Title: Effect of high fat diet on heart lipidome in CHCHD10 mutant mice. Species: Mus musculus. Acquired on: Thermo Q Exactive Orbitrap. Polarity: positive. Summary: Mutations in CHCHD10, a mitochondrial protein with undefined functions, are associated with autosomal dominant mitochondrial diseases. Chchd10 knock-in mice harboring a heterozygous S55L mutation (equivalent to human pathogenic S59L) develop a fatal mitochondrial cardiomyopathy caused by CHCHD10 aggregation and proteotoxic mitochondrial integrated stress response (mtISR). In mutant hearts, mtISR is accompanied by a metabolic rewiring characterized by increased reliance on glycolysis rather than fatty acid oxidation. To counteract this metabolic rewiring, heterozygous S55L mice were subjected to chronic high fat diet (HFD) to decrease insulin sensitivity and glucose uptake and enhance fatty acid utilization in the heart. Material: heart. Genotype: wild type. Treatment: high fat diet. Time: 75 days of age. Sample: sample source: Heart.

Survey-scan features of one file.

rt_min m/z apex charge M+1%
25.44 1000.9647 3.2e5 - -
25.44 680.4802 3.2e5 - -
25.44 627.5342 3.0e5 - -
25.44 1017.8813 2.8e5 - -
25.44 556.4414 2.8e5 - -
25.46 591.5707 6.6e6 1 43
25.46 869.7924 4.1e6 1 62
25.46 895.8081 2.8e6 1 47
25.46 1012.9233 2.2e6 1 86
25.46 563.5395 1.9e6 - -
25.46 991.8659 1.5e6 - -
25.46 921.8226 1.2e6 1 65
25.46 619.6018 1.1e6 1 45
25.46 948.9320 1.1e6 1 60
25.46 873.8259 8.6e5 - -
25.46 589.5553 7.4e5 - -
25.46 877.7283 5.7e5 1 80
25.46 1071.0010 3.8e5 1 83
25.46 921.7306 3.7e5 1 57
25.46 1056.9866 3.3e5 - -
25.48 565.5550 5.0e6 1 44
25.48 965.8487 3.3e6 1 42
25.48 992.9037 2.5e6 1 80
25.48 847.8110 1.5e6 1 70
25.48 764.5738 1.3e6 - -
25.48 854.7283 9.2e5 - -
25.48 1044.9869 9.1e5 1 70
25.48 537.5227 7.7e5 - -
25.48 1030.9719 7.4e5 1 71
25.48 388.3419 6.8e5 - -
25.48 981.8230 5.8e5 1 75
25.48 974.9476 4.7e5 1 66
25.48 661.6119 4.1e5 - -
25.48 1134.0436 3.9e5 - -
25.48 992.7490 3.8e5 - -
25.48 967.7374 3.6e5 - -
25.48 438.3789 3.2e5 - -
25.50 838.8217 5.4e6 1 69
25.50 843.7771 1.0e6 1 76
25.50 846.8255 6.2e5 - -
25.50 955.8066 5.7e5 1 85
25.50 821.7937 5.0e5 - -
25.50 1185.0698 4.7e5 - -
25.50 806.5675 4.0e5 1 57
25.50 782.5685 3.8e5 - -
25.50 997.8532 3.4e5 - -
25.50 758.5699 3.2e5 - -
25.50 896.7193 3.2e5 - -
25.50 828.7121 3.1e5 - -
25.52 939.8326 3.9e6 1 54
25.52 1018.9711 1.4e6 1 64
25.52 1004.9554 9.7e5 1 62
25.52 633.5809 6.2e5 1 41
25.52 1186.0751 5.8e5 - -
25.52 872.8417 5.0e5 1 67
25.52 792.5525 4.6e5 - -
25.52 1024.8124 3.5e5 - -
25.56 909.8647 6.9e6 1 39
25.56 1159.0519 8.7e5 1 79
25.56 973.8540 5.6e5 - -
25.56 820.8098 3.5e5 - -
25.56 993.9578 3.3e5 - -
25.56 1194.1102 3.1e5 - -
25.58 968.8989 3.6e6 1 64
25.58 994.9134 1.9e6 1 75
25.58 1020.9277 6.4e5 1 90
25.58 847.8322 3.4e5 - -
25.61 1000.9233 1.1e6 1 72
25.61 1038.9374 5.6e5 1 74
25.61 948.8428 4.1e5 - -
25.63 662.9478 8.9e5 - -
25.63 979.8639 3.5e5 - -
25.65 975.9127 2.4e6 - -
25.65 950.9016 8.7e5 - -
25.65 660.9525 4.2e5 - -
25.65 1178.0967 4.0e5 1 104
25.65 924.8782 3.7e5 - -
25.65 974.8584 2.9e5 - -
25.67 886.8582 4.0e5 - -
25.71 970.9151 2.3e6 1 63
25.71 645.6175 9.0e5 1 47
25.71 975.8677 3.9e5 1 68
25.71 751.5630 3.1e5 - -
25.73 944.8999 4.9e6 1 61
25.73 860.8418 1.3e6 1 60
25.73 949.8536 9.3e5 1 60
25.73 515.4251 3.8e5 1 47
25.73 901.8545 3.7e5 - -
25.73 1002.9829 3.5e5 1 76
25.73 887.8609 2.8e5 - -
25.75 923.8387 1.8e6 1 56
25.75 834.8266 1.8e6 1 54
25.75 1040.9527 4.6e5 1 79
25.75 839.7827 3.9e5 1 57
25.77 619.6019 2.4e6 1 52
25.77 482.4052 4.1e5 1 31
25.77 647.6331 3.4e5 1 55
25.77 1019.8946 3.0e5 - -
25.79 897.8230 2.0e6 1 63
25.79 1014.9395 2.0e6 1 86
25.79 808.8108 6.4e5 1 54
25.79 976.9654 5.2e5 1 65
25.81 593.5863 2.3e6 1 40
25.81 993.8805 1.0e6 1 53
25.81 848.8375 6.4e5 1 52
25.81 874.8569 5.1e5 - -
25.81 1073.0198 2.9e5 1 76
25.83 866.8530 3.6e6 1 68
25.83 871.8076 9.0e5 1 67
25.83 967.8643 7.5e5 1 65
25.83 565.5543 6.1e5 - -
25.87 996.9308 1.0e6 1 78
25.89 737.0574 7.2e5 - -
25.89 1022.9460 5.1e5 1 71
25.89 938.8966 4.7e5 1 33
25.89 1028.9545 3.0e5 1 86
25.91 951.9128 4.0e5 1 42
25.91 782.5695 3.0e5 - -
25.93 1002.9397 7.1e5 1 73
25.97 977.9287 7.2e5 1 40
25.97 632.5282 5.5e5 - -
25.97 738.0583 3.8e5 - -
25.99 888.8736 4.0e5 1 66
25.99 501.4086 2.8e5 - -
26.03 972.9323 1.6e6 1 71
26.03 661.9518 4.7e5 - -
26.03 673.6490 4.1e5 1 53
26.03 529.4401 3.4e5 - -
26.03 977.8852 3.0e5 1 71
26.05 788.6154 1.5e6 1 51
26.05 811.6037 8.4e5 1 47
26.05 834.6003 7.7e5 1 48
26.05 760.5843 6.7e5 - -
26.05 806.5687 5.2e5 - -
26.05 782.5695 4.0e5 - -
26.05 758.5693 3.9e5 1 47
26.05 769.5569 3.2e5 - -
26.05 664.9459 3.1e5 - -
26.05 618.5128 3.1e5 - -
26.07 946.9163 3.3e6 1 66
26.07 951.8705 7.5e5 1 68
26.07 862.8580 7.1e5 1 66
26.07 1042.9711 5.6e5 1 75
26.07 1068.9879 3.5e5 1 74
26.09 647.6335 7.8e5 1 50
26.11 920.9000 3.2e6 1 68
26.11 1016.9558 1.2e6 1 73
26.11 836.8421 3.8e5 1 58
26.13 925.8547 9.3e5 1 62
26.17 990.9406 1.7e6 1 64
26.17 894.8846 1.1e6 1 72
26.17 621.6180 5.5e5 1 47
26.17 899.8395 3.9e5 1 58
26.38 890.8899 3.6e5 1 60
26.40 1097.0210 4.1e5 1 85
26.42 974.9485 5.4e5 1 68
26.42 1071.0050 5.0e5 1 63
26.44 1044.9885 3.3e5 1 76
26.46 786.6008 1.9e6 1 53
26.46 810.6007 1.7e6 1 52
26.46 788.6157 1.6e6 1 45
26.46 834.6008 8.9e5 1 57
26.46 760.5848 7.6e5 1 46
26.46 948.9324 7.3e5 1 67
26.46 806.5693 4.6e5 1 42
26.46 782.5705 4.5e5 - -
26.46 758.5699 4.0e5 1 56
26.79 1125.0526 4.3e5 1 79
26.79 1099.0371 4.3e5 1 77
26.81 1073.0211 3.0e5 1 70
27.17 1127.0686 3.1e5 1 81
27.37 365.1055 4.1e5 1 13
27.39 907.7705 6.1e6 1 63
27.39 909.7842 4.2e6 1 56
27.39 930.8455 3.7e6 1 68
27.39 928.8299 2.9e6 1 82
27.39 855.7401 2.8e6 1 63
27.39 879.7417 2.8e6 1 64
27.39 872.7695 2.6e6 1 69
27.39 898.7847 2.6e6 1 59
27.39 907.8443 2.4e6 - -
27.39 905.7598 2.2e6 1 62
27.39 824.7682 1.7e6 - -
27.39 822.7532 1.6e6 1 49
27.39 846.7538 1.6e6 1 54
27.39 853.7249 1.4e6 1 60
27.39 926.8142 1.4e6 1 71
27.39 960.8929 1.4e6 1 64
27.39 577.5184 1.0e6 1 37
27.39 603.5340 8.8e5 1 41
27.39 986.9092 8.5e5 - -
27.39 820.7380 7.2e5 - -
27.39 903.7432 6.6e5 1 57
27.39 553.3901 6.5e5 1 33
27.39 877.7281 6.4e5 1 43
27.39 933.7881 6.2e5 - -
27.39 935.8018 6.2e5 - -
27.39 896.7699 5.6e5 - -
27.39 944.8626 5.4e5 - -
27.39 605.5498 5.2e5 - -
